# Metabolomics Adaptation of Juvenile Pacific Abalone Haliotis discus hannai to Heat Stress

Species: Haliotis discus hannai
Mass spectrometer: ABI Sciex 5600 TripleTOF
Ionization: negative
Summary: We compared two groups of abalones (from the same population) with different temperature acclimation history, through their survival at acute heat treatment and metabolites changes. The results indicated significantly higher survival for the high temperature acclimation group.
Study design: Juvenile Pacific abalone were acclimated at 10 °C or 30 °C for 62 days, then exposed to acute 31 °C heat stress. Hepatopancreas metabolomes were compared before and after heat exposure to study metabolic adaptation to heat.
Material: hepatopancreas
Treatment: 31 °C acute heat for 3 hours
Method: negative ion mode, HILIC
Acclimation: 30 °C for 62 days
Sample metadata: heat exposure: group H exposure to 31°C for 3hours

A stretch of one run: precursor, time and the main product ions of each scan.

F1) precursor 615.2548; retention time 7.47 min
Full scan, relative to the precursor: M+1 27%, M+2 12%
+++ (>40%): 508.056 498.999 483.578 483.204 481.297 478.010 474.998 473.942 473.000 469.117 467.186 447.182 211.108 202.077 201.094 186.070 183.075 163.038 144.061 142.059 141.017 124.013 118.044 116.925 110.973 101.024 89.027 61.992

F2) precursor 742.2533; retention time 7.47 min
+++ (>40%): 742.249 615.226
++ (10-40%): 682.086 618.674 597.107 589.221 588.116 583.969 539.112 401.100 328.024 319.091 310.128 298.025 280.117 277.311 274.098 271.107 268.048 234.064 226.084 218.076 198.036 163.065 113.029 73.996 73.028 61.993

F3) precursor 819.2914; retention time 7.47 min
+++ (>40%): 797.330 777.205 739.277 731.222 706.786 673.835 667.590 659.203 657.177 656.057 655.032 611.231 586.162 573.015 529.206 502.143 498.155 481.032 476.702 421.067 408.128 338.041 325.177 322.027 278.122 274.103 184.972 141.012

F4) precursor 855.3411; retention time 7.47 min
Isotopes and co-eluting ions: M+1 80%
+++ (>40%): 819.235 693.249 531.186 355.116 161.047 113.023
++ (10-40%): 833.272 794.998 748.311 735.134 734.242 733.580 733.100 726.063 687.091 675.284 633.205 520.035 248.977 203.059 200.049 193.074 178.000 175.051 163.992 154.055 124.011 61.987

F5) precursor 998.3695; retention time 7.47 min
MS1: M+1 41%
+++ (>40%): 980.329 935.575 881.302 878.130 876.706 858.135 852.714 846.235 810.098 804.070 795.291 792.504 716.210 665.424 645.171 624.087 577.167 571.089 554.133 476.070 472.166 433.704 351.062 323.095 307.077 303.041 143.985 72.990

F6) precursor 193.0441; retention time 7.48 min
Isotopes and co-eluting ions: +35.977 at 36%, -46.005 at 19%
+++ (>40%): 164.959 157.901 113.025 110.022 99.008 78.959 73.017

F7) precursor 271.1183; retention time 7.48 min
+++ (>40%): 185.097 175.043 83.050
++ (10-40%): 253.117 209.153 199.170 188.936 130.089 128.049 127.034 126.092 125.070 124.005 121.067 114.931 109.014 100.075 98.024 96.966 95.021 85.026 79.964 78.958 71.012 65.038 59.014 58.025 42.001

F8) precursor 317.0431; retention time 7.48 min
+++ (>40%): 259.017 257.146 239.134 229.123 225.149 209.110 199.061 198.940 193.042 191.116 189.133 187.079 175.000 173.005 169.058 168.030 160.894 159.017 136.966 127.044 115.003 101.023 99.927 96.971 83.046 78.960 61.987 59.013

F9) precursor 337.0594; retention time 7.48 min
+++ (>40%): 258.922 96.970 78.916
++ (10-40%): 318.891 212.114 193.063 175.111 172.957 172.101 168.132 167.010 161.007 157.012 145.014 144.070 133.013 129.017 128.031 122.973 113.024 109.066 99.012 87.011 85.026 80.919 62.992 61.988 59.014

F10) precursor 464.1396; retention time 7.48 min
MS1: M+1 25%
+++ (>40%): 446.114 401.214 374.086 314.064 283.089 277.102 274.886 265.148 264.216 243.020 238.105 226.114 217.003 211.084 208.063 202.062 200.949 193.034 191.022 183.018 179.006 151.084 131.032 113.025 103.044 79.960 78.923 61.995

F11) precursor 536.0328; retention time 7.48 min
+++ (>40%): 489.261 426.292 372.056 355.959 348.115 327.944 327.115 311.080 303.968 298.038 286.003 279.124 272.090 265.146 260.013 249.064 242.085 201.082 192.016 184.085 179.005 171.004 157.023 152.994 152.034 142.989 124.012 61.989

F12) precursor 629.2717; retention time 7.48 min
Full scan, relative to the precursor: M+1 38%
+++ (>40%): 611.236 610.975 549.124 465.003 426.991 421.004 418.968 385.065 382.975 374.029 373.106 369.069 366.980 351.076 335.896 323.018 305.003 301.042 299.216 282.097 262.091 259.135 228.043 225.014 215.115 157.014 124.005 61.987

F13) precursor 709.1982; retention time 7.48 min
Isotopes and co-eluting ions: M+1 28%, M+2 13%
+++ (>40%): 706.938 629.246 626.960 610.618 608.276 602.998 589.076 581.677 577.135 571.094 566.951 566.024 555.180 552.016 549.177 547.160 435.052 385.962 378.046 371.262 369.072 339.216 328.094 325.191 295.064 277.064 257.107 89.021

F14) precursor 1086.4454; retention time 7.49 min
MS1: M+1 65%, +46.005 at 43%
+++ (>40%): 709.151
++ (10-40%): 935.135 922.343 919.358 916.407 915.667 866.296 861.306 848.229 711.687 709.634 709.477 708.646 627.090 558.513 524.198 515.161 504.090 501.097 498.044 485.120 482.295 474.013 408.083 383.110 297.149 280.113 61.991

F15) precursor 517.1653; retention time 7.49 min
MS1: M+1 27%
+++ (>40%): 499.142 355.090 175.026 63.995 61.985
++ (10-40%): 473.242 457.109 454.334 454.224 397.092 179.055 173.037 168.992 157.019 154.971 153.051 145.063 131.032 122.976 119.040 113.024 102.997 89.027 87.004 78.956 72.993 71.013 62.983

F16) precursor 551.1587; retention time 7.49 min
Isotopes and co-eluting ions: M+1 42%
+++ (>40%): 491.149 454.298 389.132 376.111 375.087 370.104 357.985 333.769 332.974 327.074 228.162 217.073 206.053 200.053 186.038 179.061 170.042 166.092 161.051 154.052 143.996 141.015 139.054 128.069 124.005 111.008 98.947 61.988

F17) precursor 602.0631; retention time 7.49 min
+++ (>40%): 562.646 562.182 541.998 540.658 540.187 539.691 539.371 520.037 501.122 482.103 482.002 472.176 469.956 459.122 451.974 451.141 421.982 419.999 398.009 381.140 321.131 259.017 243.007 241.085 161.042 97.881 95.939 61.990

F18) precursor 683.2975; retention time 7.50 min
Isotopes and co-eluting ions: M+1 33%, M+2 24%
+++ (>40%): 639.229 602.208 233.081
++ (10-40%): 520.338 520.037 519.172 507.148 500.961 491.196 476.795 475.183 467.172 449.179 319.102 314.131 311.184 274.046 260.084 245.105 233.281 232.895 189.100 175.018 141.018 132.028 124.018 113.027 61.987

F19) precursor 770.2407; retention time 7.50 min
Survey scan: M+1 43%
+++ (>40%): 735.269 683.381 596.202 593.296 590.168 568.039 507.006 496.239 453.059 446.084 434.809 428.008 414.115 385.222 378.114 377.205 355.095 349.312 346.068 293.179 259.006 257.148 234.035 233.079 220.969 172.032 121.987 59.016

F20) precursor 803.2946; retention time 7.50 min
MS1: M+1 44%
+++ (>40%): 777.242 558.158 420.108
++ (10-40%): 794.303 785.220 743.190 652.030 636.975 628.090 623.099 602.319 602.019 559.204 353.091 332.107 325.191 313.016 307.090 294.147 229.042 218.002 207.018 198.043 193.040 175.030 161.051 124.010 99.055

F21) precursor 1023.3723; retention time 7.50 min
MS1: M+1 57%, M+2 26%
+++ (>40%): 963.334 919.336 903.174 902.654 887.335 872.598 858.607 803.263 792.933 760.297 733.148 706.093 699.165 690.135 678.145 611.364 569.201 558.181 476.065 474.050 449.114 439.068 371.124 331.122 226.101 197.024 112.982 96.964

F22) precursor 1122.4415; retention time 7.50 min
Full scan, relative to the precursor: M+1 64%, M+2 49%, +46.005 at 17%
+++ (>40%): 1023.319
++ (10-40%): 1062.427 1022.258 1002.259 942.075 941.131 919.362 910.656 869.293 868.133 859.365 850.141 846.122 833.210 815.164 803.283 768.199 734.210 610.302 497.699 485.055 481.052 457.019 386.047 350.134 304.348 229.084 55.063

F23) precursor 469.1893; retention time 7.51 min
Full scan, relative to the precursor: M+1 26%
+++ (>40%): 342.222 221.073 210.998 179.059 119.036 111.019 101.023 61.984
++ (10-40%): 452.278 305.019 303.039 298.021 295.119 281.073 187.053 183.035 142.054 141.024 126.903 126.035 125.043 124.008 109.027 100.011 96.968 89.027 78.959 59.016

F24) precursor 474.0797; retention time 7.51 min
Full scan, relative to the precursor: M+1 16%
+++ (>40%): 182.014
++ (10-40%): 469.300 456.055 430.170 412.161 309.045 291.032 124.010 79.956
+ (<10%): 315.103 300.135 298.018 295.081 286.040 283.077 280.005 254.027 237.996 218.008 138.025 115.001 113.027 111.019 110.017 108.994 80.963 78.920 61.990

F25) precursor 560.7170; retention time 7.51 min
+++ (>40%): 517.146 399.083 306.117 200.053
++ (10-40%): 498.225 474.043 463.147 411.115 402.772 367.079 291.075 288.088 251.081 235.046 230.119 216.024 193.028 191.028 182.014 178.056 167.072 165.065 155.044 138.028 96.003 93.035 87.003 61.989

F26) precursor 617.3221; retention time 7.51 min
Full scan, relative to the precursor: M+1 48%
+++ (>40%): 599.221 587.276 577.299 577.093 573.248 557.271 555.276 554.352 553.400 511.337 503.146 491.186 335.105 313.125 257.227 206.050 195.042 179.053 175.022 169.063 164.993 142.053 124.005 119.031 117.019 115.048 96.957 61.990

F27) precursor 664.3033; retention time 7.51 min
+++ (>40%): 646.254 628.195 617.313 576.253 569.258 527.682 527.146 526.037 520.104 512.141 511.178 500.024 333.140 325.162 315.100 293.174 237.058 226.071 211.065 182.095 161.047 144.063 141.023 140.010 139.002 124.002 88.008 87.009

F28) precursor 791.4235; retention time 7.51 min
+++ (>40%): 747.363 705.965 702.233 693.179 671.110 664.222 646.168 569.110 431.223 382.128 351.055 343.028 339.184 333.063 327.063 309.156 300.040 273.136 263.081 241.089 235.104 211.108 203.018 202.048 173.059 143.029 141.014 128.033

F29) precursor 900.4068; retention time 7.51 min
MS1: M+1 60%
+++ (>40%): 882.234 791.315 791.097 761.370 756.360 747.405 745.186 742.193 516.118 513.010 500.033 499.022 480.031 471.220 455.107 431.217 428.089 413.206 377.079 338.026 335.084 333.135 323.095 197.031 194.039 145.063 142.054 141.024

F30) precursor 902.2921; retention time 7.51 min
+++ (>40%): 900.282 884.201 780.135 762.211 761.195 758.089 734.083 725.205 718.899 717.196 656.238 655.022 653.157 651.176 631.171 567.194 497.049 476.074 469.148 462.400 396.149 359.158 331.014 325.109 320.011 236.032 163.029 160.018

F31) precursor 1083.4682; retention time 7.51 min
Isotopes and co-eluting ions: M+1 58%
+++ (>40%): 1023.389 1020.721 1015.022 978.382 967.961 963.228 961.157 945.204 936.320 923.183 919.310 909.332 902.615 902.307 902.202 875.514 842.985 837.673 825.281 815.099 480.019 471.898 421.073 376.029 354.095 193.030 184.073 53.080

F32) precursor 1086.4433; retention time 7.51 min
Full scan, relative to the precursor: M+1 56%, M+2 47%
+++ (>40%): 1083.360 996.469 995.250 994.270 988.151 969.238 966.156 965.104 960.608 956.675 924.195 920.571 919.314 916.793 907.003 896.243 846.342 803.051 780.237 774.396 696.231 695.134 666.067 643.945 632.206 385.114 186.078 41.926

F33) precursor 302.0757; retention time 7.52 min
+++ (>40%): 246.105 242.116 241.000 224.147 219.982 198.047 197.093 183.087 143.091 140.008 128.010 99.047 96.959 95.050 85.944 80.962 78.958 61.992

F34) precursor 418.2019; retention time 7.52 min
+++ (>40%): 355.178 328.150 315.026 314.206 303.152 273.153 268.136 267.952 266.149 258.127 256.131 254.092 243.077 238.007 235.085 227.973 201.050 195.086 193.085 184.081 182.058 176.969 172.069 155.102 154.051 145.096 134.055 61.988

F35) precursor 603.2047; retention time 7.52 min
+++ (>40%): 585.062 540.321 464.182 443.192 438.939 421.053 420.157 409.106 399.915 379.082 328.048 317.085 313.979 306.081 275.161 266.051 256.122 255.061 251.028 238.007 217.079 212.141 185.055 171.037 159.030 133.990 119.048 87.007

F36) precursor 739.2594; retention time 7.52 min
+++ (>40%): 721.143 699.719 677.161 603.168 589.199 583.204 582.536 575.185 573.007 559.204 349.186 340.945 337.105 331.087 287.102 285.991 273.148 225.092 209.035 199.061 179.067 141.010 130.057 127.042 100.038 87.006 61.987 41.999

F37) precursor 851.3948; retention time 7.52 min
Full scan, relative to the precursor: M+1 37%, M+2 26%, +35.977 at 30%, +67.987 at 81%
+++ (>40%): 815.209 811.766 739.230 722.102 719.265 711.163 708.964 687.299 687.166 669.514 650.223 641.214 617.576 550.199 547.121 520.034 473.185 421.077 403.128 399.081 369.078 335.942 321.088 303.067 286.041 234.041 202.070 139.027

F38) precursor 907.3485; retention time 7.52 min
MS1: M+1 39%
+++ (>40%): 851.330
++ (10-40%): 851.179 787.139 757.150 756.107 752.594 746.197 742.619 731.209 729.223 727.043 706.650 701.195 669.223 668.347 665.180 664.071 630.261 600.141 587.209 538.128 535.169 518.023 507.136 498.047 243.020 200.987 131.035

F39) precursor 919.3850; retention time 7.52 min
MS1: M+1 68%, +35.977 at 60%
+++ (>40%): 901.346 829.333
++ (10-40%): 907.208 836.950 830.576 828.580 828.091 827.585 822.854 822.270 771.221 675.754 674.633 666.924 625.107 610.038 607.167 585.273 580.204 556.138 531.214 524.179 448.087 323.035 229.080 193.036 181.035 175.030

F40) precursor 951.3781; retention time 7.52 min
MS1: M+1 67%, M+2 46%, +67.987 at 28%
+++ (>40%): 933.271 919.341 869.256 855.304 853.924 831.337 830.985 830.652 829.329 821.029 818.265 811.317 809.277 801.210 786.989 776.933 761.216 749.151 728.119 670.245 641.698 639.123 625.244 542.414 529.133 512.142 499.038 141.016

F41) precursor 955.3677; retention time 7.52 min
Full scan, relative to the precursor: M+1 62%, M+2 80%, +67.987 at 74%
+++ (>40%): 951.303 951.103 919.362 901.317 875.245 865.159 864.081 863.329 862.458 857.200 797.963 750.933 734.226 716.287 715.080 690.209 673.225 551.155 503.159 458.135 442.184 423.077 324.170 323.008 235.051 228.101 170.005 61.992

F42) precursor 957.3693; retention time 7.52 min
+++ (>40%): 955.390 939.278 919.337 897.301 866.201 863.094 852.065 844.558 843.349 840.296 827.258 805.292 699.020 695.028 685.959 667.182 659.065 650.191 649.138 624.981 601.922 601.236 552.601 516.148 474.133 394.091 336.014 124.013

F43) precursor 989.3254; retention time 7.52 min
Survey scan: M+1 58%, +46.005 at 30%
+++ (>40%): 957.320 899.436 897.145 882.386 879.316 873.209 868.303 856.422 838.130 837.650 826.454 809.145 801.321 790.921 779.277 680.973 640.182 617.272 614.942 608.193 603.195 374.165 298.036 278.078 230.798 200.055 161.039 141.028

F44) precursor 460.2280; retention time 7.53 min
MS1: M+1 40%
+++ (>40%): 371.168 310.188 242.125 236.015 225.086 216.103 211.033 200.103 199.071 186.998 185.053 183.076 182.099 175.056 168.067 166.020 156.940 154.108 126.004 125.014 124.010 123.060 118.061 116.934 101.027 87.011 85.029 61.999

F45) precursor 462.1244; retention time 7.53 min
+++ (>40%): 78.958 61.988
++ (10-40%): 460.219 418.209 328.203 323.172 319.069 314.218 304.282 303.094 294.046 286.058 275.952 259.015 257.946 255.135 243.024 200.103 195.119 184.058 171.050 166.020 157.063 154.010 138.053 124.004 122.978 87.009

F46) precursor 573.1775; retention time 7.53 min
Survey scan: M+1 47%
+++ (>40%): 526.944 511.134 464.231 459.149 444.163 423.054 422.058 401.175 399.095 393.054 368.978 355.088 335.983 328.927 320.019 299.151 297.932 286.971 253.141 248.975 226.097 211.065 119.031 116.929 114.014 103.000 96.961 61.983

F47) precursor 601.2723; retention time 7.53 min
+++ (>40%): 561.686 539.652 538.243 501.131 463.223 463.102 461.178 446.194 439.157 437.271 322.033 275.086 241.083 217.042 206.933 197.089 191.059 179.055 164.032 154.985 152.964 143.033 141.020 122.972 100.988 99.930 98.060 61.987

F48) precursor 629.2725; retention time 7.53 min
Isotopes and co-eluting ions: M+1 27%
+++ (>40%): 163.060 142.054
++ (10-40%): 627.273 611.156 488.124 486.982 469.268 468.188 466.987 464.955 462.198 459.065 457.056 454.194 408.143 260.075 257.144 206.008 202.074 177.045 166.042 157.007 138.052 124.973 124.005 87.011 83.014 61.988

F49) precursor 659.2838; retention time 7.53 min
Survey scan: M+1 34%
+++ (>40%): 629.235 596.408
++ (10-40%): 142.051 61.991
+ (<10%): 641.185 627.277 599.136 539.061 418.960 408.075 402.242 399.092 398.949 365.146 359.990 296.180 294.073 282.031 264.070 207.012 206.010 202.068 200.053 186.086 179.055 140.012 139.054 132.047

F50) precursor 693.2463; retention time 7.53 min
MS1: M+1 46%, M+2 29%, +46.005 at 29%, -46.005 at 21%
+++ (>40%): 675.177 659.252 411.112 113.025
++ (10-40%): 630.272 596.398 504.049 503.159 499.117 471.126 369.080 325.183 322.960 320.012 311.102 309.103 304.078 291.090 243.138 239.038 225.012 223.021 184.083 179.052 175.017 141.013 132.995 95.012

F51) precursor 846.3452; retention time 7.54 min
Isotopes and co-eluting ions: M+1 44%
+++ (>40%): 828.248 723.496 719.213 693.192 686.209 685.966 682.195 643.208 642.969 620.138 616.117 606.067 601.202 586.865 583.238 575.209 568.260 476.075 466.058 407.011 369.070 358.089 331.023 317.105 182.031 179.057 161.046 113.022
